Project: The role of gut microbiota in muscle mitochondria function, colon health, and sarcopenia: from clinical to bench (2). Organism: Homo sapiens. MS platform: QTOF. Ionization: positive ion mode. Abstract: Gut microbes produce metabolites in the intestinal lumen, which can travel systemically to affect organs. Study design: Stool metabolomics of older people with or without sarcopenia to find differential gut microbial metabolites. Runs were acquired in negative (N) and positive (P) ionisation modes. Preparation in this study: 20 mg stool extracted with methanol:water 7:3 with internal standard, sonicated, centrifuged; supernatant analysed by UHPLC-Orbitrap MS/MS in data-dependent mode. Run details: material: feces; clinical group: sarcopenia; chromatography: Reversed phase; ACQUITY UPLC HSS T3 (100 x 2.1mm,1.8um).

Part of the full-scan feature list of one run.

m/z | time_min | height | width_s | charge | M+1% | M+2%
278.952 | 0.69 | 6.0e3 | 2 | - | - | -
280.949 | 0.69 | 1.7e3 | 2 | - | - | -
376.929 | 0.69 | 5.9e3 | 2 | 1 | 18 | 29
300.946 | 0.69 | 2.8e3 | 2 | - | - | -
138.939 | 0.69 | 2.7e3 | 3 | - | - | -
136.940 | 0.70 | 2.4e4 | 3 | - | - | -
316.920 | 0.70 | 7.0e3 | 2 | - | - | -
332.894 | 0.70 | 5.2e3 | 2 | - | - | -
234.917 | 0.70 | 5.0e3 | 3 | - | - | -
218.943 | 0.70 | 3.5e3 | 2 | - | - | -
414.896 | 0.70 | 1.8e3 | 2 | - | - | -
223.024 | 0.72 | 4.9e3 | 3 | - | - | -
296.066 | 0.73 | 1.0e4 | 2 | - | - | -
212.850 | 0.73 | 1.9e3 | 1 | - | - | -
271.105 | 0.74 | 9.2e3 | 2 | - | - | -
147.113 | 0.74 | 3.0e3 | 2 | - | - | -
146.165 | 0.74 | 2.1e3 | 2 | - | - | -
84.081 | 0.74 | 1.9e3 | 3 | - | - | -
130.087 | 0.74 | 1.9e3 | 3 | - | - | -
303.154 | 0.74 | 1.8e3 | 3 | - | - | -
258.110 | 0.74 | 2.8e3 | 2 | - | - | -
319.160 | 0.74 | 2.0e3 | 2 | - | - | -
165.132 | 0.75 | 5.8e4 | 2 | 1 | 4 | -
205.086 | 0.78 | 2.7e3 | 3 | - | - | -
204.091 | 0.78 | 2.5e3 | 3 | - | - | -
201.934 | 0.78 | 1.9e3 | 3 | - | - | -
136.940 | 0.79 | 2.7e3 | 2 | - | - | -
203.087 | 0.80 | 5.9e4 | 3 | - | - | -
104.108 | 0.80 | 2.5e4 | 3 | 1 | 6 | -
184.073 | 0.80 | 2.2e3 | 3 | - | - | -
140.995 | 0.80 | 1.8e3 | 3 | - | - | -
213.123 | 0.81 | 2.9e3 | 2 | - | - | -
187.113 | 0.81 | 2.6e3 | 3 | - | - | -
227.138 | 0.82 | 1.7e3 | 4 | - | - | -
146.118 | 0.83 | 4.0e5 | 4 | 1 | 4 | -
160.134 | 0.83 | 1.8e5 | 3 | 1 | 5 | -
132.102 | 0.83 | 3.7e4 | 2 | 1 | 5 | -
87.044 | 0.83 | 5.9e3 | 2 | - | - | -
179.147 | 0.83 | 4.9e3 | 3 | 1 | 7 | -
114.092 | 0.83 | 3.4e3 | 4 | - | - | -
